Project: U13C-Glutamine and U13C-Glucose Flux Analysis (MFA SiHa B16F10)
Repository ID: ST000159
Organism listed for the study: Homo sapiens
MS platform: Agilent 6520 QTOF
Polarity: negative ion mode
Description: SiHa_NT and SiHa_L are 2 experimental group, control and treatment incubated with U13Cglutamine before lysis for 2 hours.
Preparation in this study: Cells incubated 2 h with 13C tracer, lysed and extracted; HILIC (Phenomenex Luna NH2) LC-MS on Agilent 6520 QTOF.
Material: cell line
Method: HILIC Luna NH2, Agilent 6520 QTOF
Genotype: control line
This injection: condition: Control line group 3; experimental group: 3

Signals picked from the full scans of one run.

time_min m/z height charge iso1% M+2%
27.04 150.937 1.3e3 - - -
27.04 659.361 1.1e3 - - -
27.04 649.366 1.0e3 - - -
27.04 674.366 1.0e3 - - -
27.06 673.371 1.4e3 - - -
27.06 390.965 1.4e3 - - -
27.06 314.884 1.3e3 - - -
27.06 715.380 1.3e3 - - -
27.06 495.299 1.2e3 - - -
27.06 511.306 1.1e3 - - -
27.06 793.401 1.1e3 - - -
27.06 446.265 1.1e3 - - -
27.08 643.361 2.0e3 - - -
27.08 345.015 1.6e3 - - -
27.08 609.352 1.6e3 - - -
27.08 261.132 1.3e3 - - -
27.08 477.292 1.2e3 - - -
27.08 651.366 1.1e3 - - -
27.09 285.048 2.7e3 - - -
27.09 699.388 2.2e3 1 55 64
27.09 463.277 1.9e3 - - -
27.09 581.363 1.5e3 - - -
27.09 608.357 1.1e3 - - -
27.09 334.146 1.1e3 - - -
27.09 626.338 1.0e3 - - -
27.11 461.290 2.6e3 - - -
27.11 607.380 2.1e3 - - -
27.11 330.999 2.0e3 - - -
27.11 304.171 1.6e3 - - -
27.11 171.140 1.3e3 - - -
27.11 645.356 1.2e3 - - -
27.11 272.886 1.1e3 - - -
27.11 391.239 1.1e3 - - -
27.11 623.367 1.1e3 - - -
27.11 644.354 9.8e2 - - -
27.13 236.178 3.0e3 - - -
27.13 404.233 1.7e3 - - -
27.13 617.360 1.2e3 - - -
27.13 417.271 1.1e3 - - -
27.13 445.280 1.1e3 - - -
27.14 449.289 3.0e3 - - -
27.14 349.076 2.9e3 - - -
27.14 408.991 2.2e3 - - -
27.14 519.327 1.4e3 - - -
27.14 444.972 1.3e3 - - -
27.14 413.872 1.2e3 - - -
27.14 700.381 1.2e3 - - -
27.14 685.373 1.2e3 - - -
27.16 491.299 1.3e3 - - -
27.16 211.212 1.2e3 - - -
27.16 644.366 1.1e3 - - -
27.16 737.376 1.0e3 - - -
27.18 416.270 3.4e3 - - -
27.18 349.025 2.9e3 - - -
27.18 475.304 2.4e3 - - -
27.18 459.309 2.4e3 - - -
27.18 195.027 1.7e3 - - -
27.18 315.253 1.7e3 - - -
27.18 501.665 1.5e3 - - -
27.19 325.033 2.4e3 - - -
27.19 261.128 1.5e3 - - -
27.19 448.267 1.5e3 - - -
27.19 499.297 1.2e3 - - -
27.19 446.272 1.1e3 - - -
27.19 494.299 1.0e3 - - -
27.21 432.264 2.5e3 - - -
27.21 427.001 2.3e3 - - -
27.21 199.171 2.2e3 - - -
27.21 514.673 1.7e3 - - -
27.21 235.113 1.4e3 - - -
27.21 434.291 1.4e3 - - -
27.21 380.974 1.4e3 - - -
27.21 476.302 1.3e3 - - -
27.21 277.122 9.9e2 - - -
27.23 228.205 1.6e3 - - -
27.23 175.956 1.1e3 - - -
27.23 737.364 1.1e3 - - -
27.23 439.285 1.1e3 - - -
27.24 430.973 1.6e3 - - -
27.24 435.276 1.5e3 - - -
27.24 196.997 1.4e3 - - -
27.24 239.062 1.1e3 - - -
27.26 196.906 2.9e3 - - -
27.26 440.115 1.2e3 - - -
27.26 515.180 1.0e3 - - -
27.26 700.393 1.0e3 - - -
27.26 517.300 9.9e2 - - -
27.28 193.059 1.5e3 - - -
27.28 448.273 1.3e3 - - -
27.28 217.103 1.3e3 - - -
27.29 297.154 1.8e3 - - -
27.29 494.967 1.4e3 - - -
27.29 515.679 1.3e3 - - -
27.31 174.059 3.1e3 - - -
27.31 447.275 2.9e3 - - -
27.31 210.926 2.2e3 - - -
27.31 517.099 2.2e3 - - -
27.31 176.928 1.6e3 - - -
27.31 295.158 1.5e3 - - -
27.31 272.883 1.2e3 - - -
27.33 192.070 1.9e3 - - -
27.33 473.289 1.8e3 - - -
27.33 256.236 1.5e3 - - -
27.33 450.287 1.2e3 - - -
27.33 356.995 9.8e2 - - -
27.36 253.022 3.5e3 - - -
27.38 268.152 1.3e3 - - -
27.39 494.962 1.2e3 - - -
27.39 175.957 1.1e3 - - -
27.41 297.152 1.7e3 - - -
27.41 483.306 1.3e3 - - -
27.41 445.288 9.7e2 - - -
27.43 475.301 2.0e3 - - -
27.43 347.107 1.5e3 - - -
27.43 483.301 9.9e2 - - -
27.43 217.101 9.8e2 - - -
27.44 552.812 1.3e3 - - -
27.46 390.251 1.5e3 - - -
27.46 279.163 1.4e3 - - -
27.46 228.207 1.4e3 - - -
27.46 281.248 1.2e3 - - -
27.48 318.149 1.5e3 - - -
27.48 236.173 1.1e3 - - -
27.49 195.031 1.8e3 - - -
27.49 314.883 1.1e3 - - -
27.49 493.313 1.0e3 - - -
27.51 196.994 1.6e3 - - -
27.51 415.873 1.3e3 - - -
27.51 275.878 1.2e3 - - -
27.51 360.123 1.1e3 - - -
27.51 199.172 1.1e3 - - -
27.54 519.108 2.3e3 1 50 -
27.54 284.268 1.9e3 - - -
27.54 275.882 1.6e3 - - -
27.54 361.190 1.6e3 - - -
27.54 334.146 1.2e3 - - -
27.58 276.880 1.2e3 - - -
27.58 983.007 1.2e3 - - -
27.58 416.877 1.1e3 - - -
27.58 434.285 1.1e3 - - -
27.58 306.142 1.0e3 - - -
27.58 287.911 9.9e2 - - -
27.59 254.907 1.5e3 - - -
27.59 434.970 1.2e3 - - -
27.59 295.893 1.1e3 - - -
27.61 459.305 2.0e3 - - -
27.63 419.087 1.0e3 - - -
27.64 354.858 2.0e3 - - -
27.64 347.209 1.3e3 - - -
27.64 277.122 1.0e3 - - -
27.66 380.905 1.2e3 - - -
27.66 361.116 1.0e3 - - -
27.66 350.109 9.9e2 - - -
27.68 604.068 1.0e3 - - -
27.69 311.111 1.9e3 - - -
27.69 247.046 1.6e3 - - -
27.69 217.099 1.1e3 - - -
27.69 332.268 1.0e3 - - -
27.71 476.303 1.1e3 - - -
27.73 603.067 2.1e3 - - -
27.73 647.074 1.4e3 1 55 -
27.76 210.926 2.5e3 - - -
27.76 311.115 2.0e3 - - -
27.76 468.163 1.7e3 - - -
27.76 261.131 1.3e3 - - -
27.76 643.366 1.1e3 - - -
27.78 451.163 1.0e3 - - -
27.78 445.279 1.0e3 - - -
27.78 291.103 1.0e3 - - -
27.79 427.140 2.1e3 1 35 -
27.79 445.136 1.6e3 - - -
27.79 272.883 1.4e3 - - -
27.79 569.098 1.3e3 1 51 -
27.79 390.964 1.1e3 - - -
27.81 209.067 1.2e3 - - -
27.83 270.883 1.4e3 - - -
27.84 261.127 1.4e3 - - -
27.84 418.252 1.0e3 - - -
27.86 441.873 1.3e3 - - -
27.86 209.071 1.3e3 - - -
27.88 553.818 1.1e3 - - -
27.89 285.047 2.3e3 - - -
27.89 138.936 2.0e3 - - -
27.89 297.149 1.0e3 - - -
27.89 514.946 9.8e2 - - -
27.91 354.856 2.3e3 - - -
27.91 330.991 1.6e3 - - -
27.91 235.111 1.2e3 - - -
27.93 260.921 1.4e3 - - -
27.96 233.044 1.9e3 - - -
27.96 554.818 1.1e3 - - -
27.98 334.148 1.2e3 - - -
27.98 150.936 1.1e3 - - -
27.98 463.279 1.1e3 - - -
27.98 469.247 1.1e3 - - -
27.98 595.784 9.8e2 - - -
27.99 433.138 1.3e3 - - -
28.01 518.849 3.4e3 - - -
28.01 552.818 2.5e3 - - -
28.01 415.874 2.3e3 - - -
